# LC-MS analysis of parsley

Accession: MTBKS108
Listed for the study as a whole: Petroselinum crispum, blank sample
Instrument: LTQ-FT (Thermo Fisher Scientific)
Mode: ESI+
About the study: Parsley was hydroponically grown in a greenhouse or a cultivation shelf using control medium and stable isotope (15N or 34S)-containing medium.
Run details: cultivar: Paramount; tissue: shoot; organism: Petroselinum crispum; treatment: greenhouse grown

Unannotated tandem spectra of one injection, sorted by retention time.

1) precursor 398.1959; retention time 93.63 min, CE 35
135.1124:40 220.9048:28 247.1266:45 283.9317:17 338.2945:22 339.3044:23 352.3361:18 367.0953:23 380.3740:73 381.2144:100

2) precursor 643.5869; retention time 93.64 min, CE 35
341.1813:27 385.2750:29 473.4175:26 495.4124:32 513.2018:49 567.5146:34 583.3320:26 590.3565:24 598.9332:23 625.3875:100

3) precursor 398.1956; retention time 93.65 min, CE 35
210.2364:19 221.0674:44 223.0647:21 268.0686:32 340.2751:23 354.3654:21 362.4263:28 379.3750:60 380.3584:100 381.2067:94

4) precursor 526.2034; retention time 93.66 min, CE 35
315.0709:27 407.2332:22 477.4539:20 479.2226:20 480.3205:27 490.9874:44 495.5882:32 507.3500:50 508.4045:100 509.3611:50

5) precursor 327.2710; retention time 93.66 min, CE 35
174.8742:6 176.8913:5 186.9085:6 197.0296:7 250.9093:13 252.9268:22 255.2452:16 283.3087:8 297.2551:11 311.1989:100

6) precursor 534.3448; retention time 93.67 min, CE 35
294.2820:25 328.0519:37 409.3698:52 446.3185:33 467.3430:48 474.4108:33 476.3888:35 488.7789:70 516.4732:59 517.2735:100

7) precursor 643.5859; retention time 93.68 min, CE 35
381.3618:21 435.3464:19 439.4752:22 443.4656:18 455.2240:30 513.0587:33 583.5200:35 608.0982:23 611.0482:23 625.4833:100

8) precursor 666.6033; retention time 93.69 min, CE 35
311.3868:11 462.0769:12 493.4501:22 494.3617:22 535.0440:18 606.5997:12 610.5562:12 620.4183:17 630.5212:21 648.5548:100

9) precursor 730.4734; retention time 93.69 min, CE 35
307.1683:23 502.4001:48 519.4495:64 533.8658:50 534.4948:44 628.3869:30 643.5657:22 678.4328:100 695.6363:36 713.3698:79

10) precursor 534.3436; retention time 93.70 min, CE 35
225.1877:12 268.7143:11 360.0887:11 400.1031:21 492.4110:11 497.0971:12 499.1371:12 516.3923:100 517.3287:40 525.1303:20

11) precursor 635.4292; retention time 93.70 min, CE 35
477.3217:34 533.2815:26 541.2151:20 561.3461:24 575.4407:58 577.5235:19 591.4116:17 616.7867:34 617.5246:100 618.5527:20

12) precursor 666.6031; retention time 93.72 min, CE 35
287.1057:26 407.1505:24 494.4646:61 506.9313:24 559.2195:26 578.6238:28 609.4564:27 630.7160:32 648.4892:100 649.5929:26

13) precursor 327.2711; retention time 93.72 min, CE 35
180.9988:8 250.9565:11 252.9202:22 255.1637:16 269.2705:8 271.0972:8 293.1120:7 297.2728:7 301.1844:6 311.2097:100

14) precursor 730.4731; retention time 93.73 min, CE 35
502.6041:72 533.8111:59 534.5676:56 601.4953:21 646.3813:45 671.6539:26 678.5106:100 695.4526:27 696.1740:27 713.4374:80

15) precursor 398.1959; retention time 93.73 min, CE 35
189.0021:14 209.0956:18 255.2410:20 267.1941:34 311.3100:27 339.3467:16 352.9249:15 380.2564:23 381.2517:100 382.3492:18

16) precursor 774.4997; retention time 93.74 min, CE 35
243.1935:48 367.2523:46 401.1522:74 527.6451:65 544.7462:50 559.4824:54 560.1452:48 714.7300:100 745.2974:58 757.6964:49

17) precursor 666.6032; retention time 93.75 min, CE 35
445.6915:36 480.2942:50 493.2868:46 494.3521:83 528.6265:34 631.0844:37 634.7549:35 648.6216:100 649.6157:35 650.8892:45

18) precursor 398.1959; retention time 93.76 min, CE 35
195.2238:26 266.7779:23 287.1972:22 293.2299:29 305.1586:21 311.3168:34 325.1924:22 341.1763:42 355.3262:35 381.3383:100

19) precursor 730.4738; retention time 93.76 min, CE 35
502.4324:79 533.3237:34 534.3229:78 619.6164:16 646.3194:16 657.3765:15 678.2778:100 695.4243:27 696.3114:32 713.2766:24

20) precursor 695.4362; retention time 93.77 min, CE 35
489.2707:75 556.6439:41 561.6321:100 565.4345:46 573.3354:43 635.6697:64 649.4343:62 663.4705:64 676.8919:84 677.6252:54

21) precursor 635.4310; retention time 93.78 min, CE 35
363.2413:16 385.3358:13 447.6678:13 477.4922:13 547.2635:17 561.3998:26 575.3044:62 577.3965:15 599.5680:23 617.4131:100

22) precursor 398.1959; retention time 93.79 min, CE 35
135.0432:13 181.0645:13 267.1853:18 295.1671:18 311.1623:34 325.1386:11 339.2650:24 353.0730:15 367.2912:25 381.3766:100

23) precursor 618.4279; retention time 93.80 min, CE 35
195.1289:8 224.8799:7 255.2840:7 271.2114:8 299.1763:8 383.3134:11 558.5148:8 567.3474:9 582.3570:29 600.3746:100

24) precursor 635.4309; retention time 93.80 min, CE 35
271.1069:22 379.4442:19 389.2805:19 489.5175:13 503.2867:25 575.3948:24 577.4062:16 599.7979:16 617.4407:100 618.3914:17

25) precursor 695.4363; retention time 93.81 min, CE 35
477.2770:26 591.3122:26 607.2990:29 635.0125:27 635.7141:38 649.5667:27 651.6412:35 659.7808:27 664.4880:25 677.4916:100

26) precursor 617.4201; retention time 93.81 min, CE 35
289.3331:9 379.2595:7 431.3071:27 457.6646:8 499.6653:14 527.2076:8 559.5236:11 573.5242:10 581.5266:9 599.3967:100

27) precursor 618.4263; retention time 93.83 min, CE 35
220.7827:24 224.9964:18 261.0784:14 273.2769:16 299.3243:18 383.3276:20 414.3454:16 490.2214:15 582.5306:56 600.2431:100

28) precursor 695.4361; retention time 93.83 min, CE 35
339.3826:28 363.2647:20 506.0126:24 560.4434:22 561.5226:26 565.3900:29 637.1523:21 663.1013:22 664.0599:24 677.4062:100

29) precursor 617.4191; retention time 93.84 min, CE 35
377.3553:12 431.4213:19 525.0649:8 541.5052:8 542.7084:9 557.4714:9 559.4805:9 581.5406:20 599.4257:100 600.6148:9

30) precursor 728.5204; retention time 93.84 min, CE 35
339.1697:14 513.3486:34 531.2147:70 531.8355:16 599.4987:100 661.2365:13 682.1595:10 692.6072:12 710.0565:26 711.1467:65

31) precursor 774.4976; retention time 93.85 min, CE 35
391.2642:40 424.8779:42 545.4979:28 576.9298:54 612.8247:38 626.2814:27 713.6479:31 716.6143:24 744.8309:31 756.3282:100

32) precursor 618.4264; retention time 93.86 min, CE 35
197.0415:25 223.1662:25 225.0264:28 273.1095:28 383.2921:24 414.4082:27 490.2891:36 582.4456:90 599.7762:33 600.5021:100

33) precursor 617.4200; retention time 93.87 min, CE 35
299.2887:6 391.3157:9 409.1554:8 431.4163:16 529.5298:8 557.5057:7 559.0080:9 571.4233:7 581.4307:9 599.3972:100

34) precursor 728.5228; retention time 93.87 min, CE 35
457.9137:17 465.5044:19 513.2971:34 530.8914:19 531.5631:66 549.4995:17 599.4357:100 669.5647:14 710.6155:36 711.4271:36

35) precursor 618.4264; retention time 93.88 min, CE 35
255.2810:21 313.2172:27 381.2186:16 427.2071:19 531.2059:22 559.5482:23 561.4590:16 568.3159:18 583.4167:100 601.3588:84

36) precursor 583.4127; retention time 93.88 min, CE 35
221.1971:11 339.2345:9 351.2592:8 463.4113:9 491.3649:13 509.4277:23 525.2086:8 547.5204:9 564.7943:8 565.4308:100

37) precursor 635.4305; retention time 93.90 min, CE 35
576.3694:15 577.2448:16 578.2572:16 591.9084:19 597.1696:18 600.2850:21 601.3382:17 605.4804:19 618.3641:100 619.4019:24

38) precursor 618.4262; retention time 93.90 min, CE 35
180.1349:28 361.1354:31 419.1662:27 427.4719:33 531.2886:53 559.5308:27 573.4343:37 583.3118:67 600.7977:44 601.4582:100

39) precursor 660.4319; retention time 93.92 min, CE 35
229.1375:9 445.4379:10 463.2976:100 602.1008:15 607.3989:37 618.7007:8 624.0754:7 625.0388:8 641.6837:13 642.6087:20

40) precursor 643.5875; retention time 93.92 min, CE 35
273.1678:16 293.9599:13 372.0745:12 388.9298:20 503.2447:39 557.6187:17 584.4311:24 608.8970:28 626.3452:100 627.2385:14

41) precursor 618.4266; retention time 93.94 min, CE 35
233.2813:15 255.0302:15 302.1589:16 364.1737:17 401.4205:17 415.3549:18 491.3870:30 559.5054:20 583.3085:69 601.4011:100

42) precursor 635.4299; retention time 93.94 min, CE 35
307.0929:36 379.1098:46 561.8090:40 577.4265:48 588.3152:55 590.4916:100 613.6890:63 616.2759:43 618.0381:93 618.7089:86

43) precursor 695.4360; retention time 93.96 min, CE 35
391.4559:44 507.5646:96 543.1794:39 566.2550:43 608.3605:49 629.2866:69 664.4850:60 677.6881:100 678.5763:85 679.2870:46

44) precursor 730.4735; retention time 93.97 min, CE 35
483.4154:6 501.3696:69 533.3509:100 600.4306:7 627.2651:7 645.4091:13 663.3564:9 677.3754:87 695.0428:47 712.3627:9

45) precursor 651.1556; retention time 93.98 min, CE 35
270.9922:100 403.2625:4 433.1099:3 475.1211:4 519.1396:60 565.0567:6 632.7928:3

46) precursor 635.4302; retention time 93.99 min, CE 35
323.0074:40 369.4277:20 448.2758:19 452.0802:26 495.4737:55 548.3962:30 577.2639:32 595.1530:44 600.2122:42 618.2985:100

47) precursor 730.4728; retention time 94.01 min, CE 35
475.3604:7 483.3661:7 501.4353:55 533.4181:100 627.4069:6 645.2902:13 663.0688:10 677.3391:81 694.2935:15 695.1093:37

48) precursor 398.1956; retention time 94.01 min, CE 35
135.0427:33 247.2115:31 262.9905:13 306.3347:14 320.2451:18 337.4073:13 340.2778:20 367.2801:15 378.9483:16 380.2281:100

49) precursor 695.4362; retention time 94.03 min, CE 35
389.1780:18 491.3423:18 590.3724:19 620.1397:19 638.5436:33 648.5386:22 653.5700:81 664.4716:34 678.3291:100 679.3751:18

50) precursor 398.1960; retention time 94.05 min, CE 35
135.0119:35 191.1382:18 227.1044:20 247.0522:45 324.1934:21 350.1502:19 366.1291:27 379.3367:100 380.2412:85 389.0390:27

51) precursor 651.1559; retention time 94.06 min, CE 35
271.1447:100 403.1610:3 432.9954:5 475.1498:4 519.1557:61 565.1472:4 633.2415:4

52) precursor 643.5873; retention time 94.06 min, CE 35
355.3077:39 423.1999:24 429.1379:22 511.2147:23 513.3937:20 553.3449:29 585.1805:31 590.2646:30 608.2576:33 625.4210:100

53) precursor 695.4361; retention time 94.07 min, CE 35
312.9183:26 421.3781:22 478.3392:22 515.5795:23 565.2745:21 653.1871:54 660.7162:79 664.1713:53 677.6537:47 678.5440:100

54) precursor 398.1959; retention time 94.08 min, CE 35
247.0668:37 262.2887:10 312.1242:11 313.2801:9 324.2843:42 338.2463:20 348.3414:14 367.2716:22 380.3293:100 381.2056:13

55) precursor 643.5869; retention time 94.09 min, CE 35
221.0290:47 372.8873:46 441.1545:27 443.2294:25 513.0920:50 536.9055:23 555.2687:24 583.5381:40 589.4898:23 625.6081:100

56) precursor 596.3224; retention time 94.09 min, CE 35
424.9255:33 455.1697:34 463.2504:34 491.2463:40 519.2856:45 536.1252:35 560.3370:33 577.7208:50 578.4291:68 579.1679:100

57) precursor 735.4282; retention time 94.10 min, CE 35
485.2877:33 491.3833:100 492.4547:2 717.2789:3

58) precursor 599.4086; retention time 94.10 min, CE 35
221.2466:18 365.2191:13 391.3125:15 431.3068:10 481.3622:10 507.4044:11 525.2645:10 541.3788:11 563.6425:18 581.4484:100

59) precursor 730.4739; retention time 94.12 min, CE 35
484.2933:14 501.3187:17 502.4779:85 533.5051:35 534.3910:82 646.3682:14 664.0671:10 678.3854:100 695.8572:34 712.7249:14

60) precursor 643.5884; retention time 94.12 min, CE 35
371.3978:44 374.3146:43 453.1584:35 511.4401:48 527.4450:37 555.6176:51 569.1277:41 624.9210:76 625.7092:100 626.4927:66
